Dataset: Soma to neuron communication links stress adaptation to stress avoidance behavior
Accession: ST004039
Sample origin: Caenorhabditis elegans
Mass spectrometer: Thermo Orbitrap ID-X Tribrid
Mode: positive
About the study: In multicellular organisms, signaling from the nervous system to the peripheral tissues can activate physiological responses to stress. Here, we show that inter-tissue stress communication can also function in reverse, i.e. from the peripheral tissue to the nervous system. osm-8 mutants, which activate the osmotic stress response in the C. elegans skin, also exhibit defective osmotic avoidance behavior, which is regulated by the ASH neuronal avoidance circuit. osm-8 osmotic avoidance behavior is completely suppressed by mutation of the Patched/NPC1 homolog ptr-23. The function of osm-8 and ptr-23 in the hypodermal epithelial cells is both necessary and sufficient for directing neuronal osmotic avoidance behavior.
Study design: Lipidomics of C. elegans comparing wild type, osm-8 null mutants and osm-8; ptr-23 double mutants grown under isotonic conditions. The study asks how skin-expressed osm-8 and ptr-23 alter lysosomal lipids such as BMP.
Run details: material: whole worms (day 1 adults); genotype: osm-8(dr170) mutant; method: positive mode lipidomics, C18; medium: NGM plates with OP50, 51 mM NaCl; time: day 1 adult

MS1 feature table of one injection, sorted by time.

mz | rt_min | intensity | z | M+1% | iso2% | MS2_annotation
766.6915 | 20.40 | 1.8e6 | 1 | 60 | - | C47H92NO6+
778.7642 | 20.40 | 1.6e6 | 1 | 54 | - |
735.6970 | 20.40 | 1.2e6 | - | - | - |
792.7070 | 20.42 | 1.1e7 | 1 | 53 | - |
868.7380 | 20.42 | 9.4e6 | 1 | 63 | - |
996.8348 | 20.42 | 2.5e6 | 1 | 60 | - |
692.6910 | 20.42 | 1.5e6 | 1 | 48 | 11 | C45H90NO3+
762.7692 | 20.42 | 1.2e6 | 1 | 57 | - |
804.7068 | 20.45 | 3.2e7 | 1 | 57 | - | TG 47:3, C50H90O6 [M+NH4]+
920.7692 | 20.45 | 7.2e6 | 1 | 58 | - | TG 56:8, C59H98O6 [M+NH4]+
856.7381 | 20.45 | 5.6e6 | 1 | 65 | - |
874.7852 | 20.45 | 2.9e6 | 1 | 60 | - |
932.7692 | 20.45 | 2.8e6 | 1 | 64 | - | C60H102NO6+
720.6861 | 20.45 | 2.1e6 | 1 | 47 | - | C46H90NO4+
948.7996 | 20.45 | 1.3e6 | - | - | - |
809.6624 | 20.45 | 1.2e6 | 1 | 60 | - |
882.7537 | 20.50 | 1.3e7 | 1 | 62 | - | C56H100NO6+
780.7071 | 20.50 | 3.8e6 | 1 | 47 | 14 | TG 45:1, C48H90O6 [M+NH4]+
998.8499 | 20.50 | 2.5e6 | 1 | 56 | 21 |
946.7852 | 20.50 | 1.9e6 | 1 | 72 | - |
958.7854 | 20.50 | 1.2e6 | 1 | 76 | - | C62H104NO6+
706.7067 | 20.53 | 2.6e6 | 1 | 43 | - | C46H92NO3+
776.7850 | 20.53 | 2.0e6 | 1 | 56 | 16 |
818.7224 | 20.55 | 5.1e7 | 1 | 57 | - |
846.7538 | 20.55 | 1.2e7 | 1 | 57 | - |
894.7536 | 20.55 | 1.1e7 | 1 | 59 | - |
888.8007 | 20.55 | 5.1e6 | 1 | 65 | - |
823.6781 | 20.55 | 1.4e6 | 1 | 62 | - |
844.7379 | 20.58 | 1.6e7 | 1 | 59 | - | TG 50:4, C53H94O6 [M+NH4]+
806.7225 | 20.63 | 2.4e7 | 1 | 59 | 18 |
908.7690 | 20.63 | 2.3e7 | 1 | 67 | - |
936.7992 | 20.63 | 3.8e6 | 1 | 66 | - | C60H106NO6+
876.8003 | 20.63 | 2.7e6 | 1 | 64 | - |
978.8477 | 20.63 | 1.1e6 | 1 | 58 | - |
836.7601 | 20.63 | 9.9e5 | - | - | - |
858.7536 | 20.65 | 2.1e7 | 1 | 61 | - |
870.7536 | 20.65 | 1.2e7 | 1 | 62 | - | TG 52:5, C55H96O6 [M+NH4]+
708.6859 | 20.65 | 5.5e6 | 1 | 43 | - |
934.7847 | 20.65 | 5.3e6 | 1 | 73 | - | TG 57:8, C60H100O6 [M+NH4]+
778.7642 | 20.65 | 3.2e6 | 1 | 57 | 16 |
736.7176 | 20.65 | 1.8e6 | 1 | 58 | 16 |
691.6591 | 20.65 | 1.5e6 | 1 | 50 | - |
929.8348 | 20.65 | 1.1e6 | - | - | - |
940.8306 | 20.65 | 9.0e5 | 1 | 72 | - |
922.7846 | 20.68 | 1.0e7 | 1 | 64 | - | TG 56:7, C59H100O6 [M+NH4]+
782.7228 | 20.68 | 1.4e6 | 1 | 45 | 17 |
820.7381 | 20.71 | 2.5e7 | 1 | 56 | - | TG 48:2, C51H94O6 [M+NH4]+
954.8478 | 20.71 | 1.3e6 | 1 | 65 | - |
960.8003 | 20.71 | 1.2e6 | 1 | 58 | - | C62H106NO6+
948.8008 | 20.71 | 9.6e5 | 1 | 86 | - |
896.7690 | 20.73 | 1.6e7 | 1 | 64 | - |
884.7692 | 20.73 | 1.6e7 | 1 | 63 | - | TG 53:5, C56H98O6 [M+NH4]+
794.7227 | 20.73 | 7.9e6 | 1 | 55 | - |
722.7016 | 20.73 | 4.1e6 | 1 | 48 | - | C46H92NO4+
792.7799 | 20.73 | 2.6e6 | 1 | 59 | 20 |
806.7953 | 20.73 | 1.4e6 | 1 | 70 | 15 |
750.7331 | 20.73 | 1.3e6 | - | - | - |
968.8634 | 20.73 | 1.2e6 | 1 | 74 | - |
966.8470 | 20.73 | 1.1e6 | 1 | 52 | - |
832.7381 | 20.76 | 4.3e7 | 1 | 59 | - | TG 49:3, C52H94O6 [M+NH4]+
902.8165 | 20.76 | 4.7e6 | 1 | 65 | - |
790.8006 | 20.76 | 1.1e6 | 1 | 79 | - |
980.8633 | 20.76 | 9.8e5 | 1 | 85 | - |
720.7224 | 20.76 | 9.4e5 | - | - | - | C47H94NO3+
808.7383 | 20.78 | 2.2e7 | 1 | 52 | 15 |
910.7847 | 20.78 | 1.2e7 | 1 | 66 | - | TG 55:6, C58H100O6 [M+NH4]+
878.8163 | 20.78 | 3.3e6 | 1 | 56 | - |
846.7533 | 20.81 | 8.5e7 | 1 | 57 | - |
916.8315 | 20.81 | 9.5e6 | 1 | 72 | - |
851.7090 | 20.81 | 1.2e6 | 1 | 58 | - |
872.7690 | 20.83 | 4.1e7 | 1 | 62 | - |
942.8476 | 20.83 | 3.6e6 | 1 | 69 | - |
834.7538 | 20.88 | 8.8e7 | 1 | 57 | 18 |
904.8320 | 20.88 | 1.2e7 | 1 | 68 | - | C57H110NO6+
898.7843 | 20.88 | 1.2e7 | 1 | 59 | - | C57H104NO6+
936.8002 | 20.88 | 9.8e6 | 1 | 68 | - |
956.8635 | 20.88 | 4.9e6 | 1 | 66 | - |
796.7384 | 20.88 | 1.9e6 | 1 | 57 | 24 | TG 46:0, C49H94O6 [M+NH4]+
964.8319 | 20.88 | 1.3e6 | 1 | 63 | - |
839.7093 | 20.88 | 9.5e5 | 1 | 70 | 19 |
886.7848 | 20.91 | 4.7e7 | 1 | 62 | - | TG 53:4, C56H100O6 [M+NH4]+
970.8791 | 20.91 | 3.2e6 | 1 | 81 | - |
848.7692 | 20.94 | 6.7e7 | 1 | 58 | - | TG 50:2, C53H98O6 [M+NH4]+
912.8005 | 20.94 | 1.3e7 | 1 | 66 | - | C58H106NO6+
918.8475 | 20.94 | 1.3e7 | 1 | 61 | - |
924.7994 | 20.94 | 6.4e6 | 1 | 69 | - | C59H102O6 [M+NH4]+
811.7575 | 20.94 | 1.7e6 | 1 | 23 | - |
982.8792 | 20.94 | 1.6e6 | 1 | 60 | - |
736.7176 | 20.94 | 1.4e6 | 1 | 52 | - |
806.7958 | 20.94 | 1.0e6 | - | - | - |
807.7990 | 20.94 | 9.1e5 | - | - | - |
829.7976 | 20.96 | 1.1e8 | 1 | 55 | 16 |
899.8756 | 20.96 | 1.9e7 | 1 | 58 | 20 |
822.7541 | 20.96 | 1.6e7 | 1 | 58 | 18 | TG 48:1, C51H96O6 [M+NH4]+
913.8912 | 20.96 | 1.6e7 | 1 | 63 | 19 |
857.8290 | 20.96 | 1.4e7 | 1 | 61 | 19 |
828.7918 | 20.96 | 7.4e6 | - | - | - |
855.8133 | 20.96 | 6.6e6 | 1 | 70 | - |
893.8354 | 20.96 | 2.1e6 | - | - | - |
898.8692 | 20.96 | 1.2e6 | - | - | - |
860.7692 | 20.99 | 1.4e8 | 1 | 59 | - | TG 51:3, C54H98O6 [M+NH4]+
930.8475 | 20.99 | 1.8e7 | 1 | 64 | - |
938.8141 | 20.99 | 3.0e6 | 1 | 62 | - | C58H109NNaO6+
708.6861 | 20.99 | 1.1e6 | - | - | - |
865.7246 | 20.99 | 1.0e6 | 1 | 64 | - |
944.8635 | 21.01 | 2.1e7 | 1 | 66 | - |
924.8227 | 21.01 | 1.0e6 | 1 | 65 | - |
874.7848 | 21.04 | 1.5e8 | 1 | 60 | - |
836.7695 | 21.04 | 2.4e7 | 1 | 55 | 17 | TG 49:1, C52H98O6 [M+NH4]+
906.8475 | 21.04 | 5.3e6 | 1 | 59 | 21 |
921.8665 | 21.04 | 3.1e6 | - | - | - |
950.8158 | 21.04 | 2.6e6 | 1 | 64 | - | C59H109NNaO6+
879.7403 | 21.04 | 9.3e5 | - | - | - |
900.8004 | 21.06 | 3.3e7 | 1 | 64 | - |
958.8791 | 21.06 | 1.7e7 | 1 | 69 | - |
914.8160 | 21.09 | 2.6e7 | 1 | 65 | - | TG 55:4, C58H104O6 [M+NH4]+
926.8153 | 21.09 | 6.0e6 | 1 | 74 | - |
984.8947 | 21.09 | 3.5e6 | 1 | 54 | - |
862.7848 | 21.11 | 9.6e7 | 1 | 60 | - |
932.8631 | 21.11 | 1.5e7 | 1 | 62 | - |
998.9103 | 21.11 | 1.9e6 | 1 | 83 | - |
825.7732 | 21.11 | 1.4e6 | 1 | 27 | - |
946.8789 | 21.14 | 1.9e7 | 1 | 67 | 23 |
940.8320 | 21.14 | 4.5e6 | 1 | 65 | - | TG 57:5, C60H106O6 [M+NH4]+
953.8324 | 21.14 | 1.0e6 | - | - | - |
952.8302 | 21.14 | 1.0e6 | - | - | - |
876.8005 | 21.16 | 8.3e7 | 1 | 61 | - | TG 52:2, C55H102O6 [M+NH4]+
850.7852 | 21.16 | 2.1e7 | 1 | 60 | 21 |
922.8707 | 21.16 | 1.0e6 | - | - | - |
888.8004 | 21.19 | 1.3e8 | 1 | 61 | - | TG 53:3, C56H102O6 [M+NH4]+
952.8554 | 21.19 | 1.1e6 | 1 | 72 | - |
902.8162 | 21.21 | 1.2e8 | 1 | 63 | - |
972.8946 | 21.21 | 1.8e7 | 1 | 73 | - |
934.8757 | 21.21 | 4.2e6 | 1 | 66 | 25 |
907.7711 | 21.21 | 9.2e5 | 1 | 50 | - |
864.8005 | 21.24 | 2.1e7 | 1 | 59 | 20 | TG 51:1, C54H102O6 [M+NH4]+
928.8316 | 21.24 | 1.8e7 | 1 | 68 | - | TG 56:4, C59H106O6 [M+NH4]+
986.9103 | 21.24 | 1.6e7 | 1 | 69 | - |
949.8980 | 21.24 | 2.2e6 | 1 | 38 | - |
839.7887 | 21.24 | 1.1e6 | - | - | - |
1012.9260 | 21.24 | 9.7e5 | 1 | 100 | - |
942.8478 | 21.27 | 7.1e6 | 1 | 73 | - | TG 57:4, C60H108O6 [M+NH4]+
954.8477 | 21.27 | 2.0e6 | 1 | 61 | - | TG 58:5, C61H108O6 [M+NH4]+
890.8164 | 21.29 | 9.5e7 | 1 | 60 | 20 |
960.8943 | 21.29 | 1.2e7 | 1 | 70 | 27 |
974.9081 | 21.32 | 1.1e7 | 1 | 65 | 25 |
853.8043 | 21.32 | 1.2e6 | 1 | 29 | - |
916.8317 | 21.34 | 6.4e7 | 1 | 62 | - | TG 55:3, C58H106O6 [M+NH4]+
904.8319 | 21.34 | 4.4e7 | 1 | 62 | 21 | TG 54:2, C57H106O6 [M+NH4]+
878.8166 | 21.34 | 1.9e7 | 1 | 57 | 19 |
988.9227 | 21.34 | 4.2e6 | 1 | 72 | - |
1000.9259 | 21.37 | 8.4e6 | 1 | 70 | - |
492.4045 | 21.37 | 3.2e6 | 1 | 32 | 7 | C30H54NO4+
479.3923 | 21.37 | 1.7e6 | - | - | - |
963.9121 | 21.37 | 1.5e6 | 1 | 39 | 12 |
930.8473 | 21.39 | 6.9e7 | 1 | 65 | 23 |
958.8795 | 21.39 | 1.3e7 | 1 | 66 | - | C61H116NO6+
956.8634 | 21.39 | 6.6e6 | 1 | 71 | - | C61H114NO6+
893.8354 | 21.39 | 6.6e6 | 1 | 34 | 7 |
1014.9415 | 21.39 | 5.6e6 | 1 | 67 | 23 |
971.8775 | 21.39 | 1.8e6 | - | - | - |
990.9354 | 21.44 | 1.0e6 | - | - | - |
369.3513 | 21.47 | 2.8e7 | 1 | 29 | 4 |
918.8441 | 21.47 | 2.0e7 | 1 | 64 | 22 | TG 55:2, C58H108O6 [M+NH4]+
1333.3211 | 21.47 | 1.3e7 | 1 | 97 | 47 |
675.6774 | 21.47 | 6.3e6 | 1 | 50 | 12 |
1002.9374 | 21.47 | 2.7e6 | 1 | 75 | 24 |
1332.3148 | 21.47 | 1.5e6 | - | - | - |
703.7091 | 21.47 | 1.0e6 | 1 | 51 | - |
874.8217 | 21.49 | 3.7e6 | 1 | 61 | - |
944.8636 | 21.52 | 1.4e7 | 1 | 70 | - | TG 57:3, C60H110O6 [M+NH4]+
906.8478 | 21.52 | 8.9e6 | 1 | 67 | 20 | TG 54:1, C57H108O6 [M+NH4]+
888.8373 | 21.52 | 3.6e6 | 1 | 63 | - |
972.8951 | 21.52 | 3.2e6 | 1 | 69 | - | TG 59:3, C62H114O6 [M+NH4]+
862.8217 | 21.52 | 2.2e6 | 1 | 59 | - |
970.8793 | 21.52 | 1.4e6 | - | - | - |
958.8792 | 21.55 | 5.9e6 | 1 | 73 | - |
902.8530 | 21.55 | 3.0e6 | 1 | 65 | - |
880.8322 | 21.55 | 2.8e6 | 1 | 58 | 19 | TG 52:0, C55H106O6 [M+NH4]+
986.9110 | 21.55 | 1.4e6 | 1 | 67 | - |
876.8372 | 21.57 | 9.0e6 | 1 | 62 | 21 |
933.8666 | 21.57 | 7.8e6 | 1 | 44 | - |
391.2841 | 21.57 | 5.8e6 | 1 | 26 | 4 |
478.3888 | 21.57 | 5.3e6 | - | - | - | C29H52NO4+
904.8667 | 21.57 | 2.2e6 | 1 | 64 | - |
890.8528 | 21.60 | 4.3e6 | 1 | 61 | 20 | C57H112NO5+
921.8664 | 21.60 | 2.5e6 | 1 | 33 | 8 |
946.8789 | 21.62 | 8.5e6 | 1 | 68 | 27 |
916.8684 | 21.65 | 2.0e6 | 1 | 64 | - |
864.8370 | 21.65 | 1.4e6 | 1 | 64 | 19 | C55H110NO5+
960.8944 | 21.67 | 3.5e6 | 1 | 68 | - | TG 58:2, C61H114O6 [M+NH4]+
935.8823 | 21.67 | 2.3e6 | 1 | 33 | 12 |
904.8683 | 21.72 | 3.6e6 | 1 | 64 | 23 | C58H114NO5+
908.8634 | 21.72 | 1.2e6 | 1 | 65 | 20 |
932.8991 | 21.72 | 1.0e6 | 1 | 66 | 22 |
974.9108 | 21.77 | 2.7e6 | 1 | 74 | - | TG 59:2, C62H116O6 [M+NH4]+
413.2660 | 25.94 | 1.4e6 | - | - | - |
436.3419 | 26.19 | 2.3e6 | - | - | - | C26H46NO4+
268.9984 | 26.38 | 9.3e6 | 1 | 6 | 1 |
433.0043 | 26.38 | 2.0e6 | 1 | 10 | - |
515.0074 | 26.38 | 1.2e6 | 1 | 14 | - |
351.0013 | 26.38 | 1.2e6 | 1 | 7 | - |
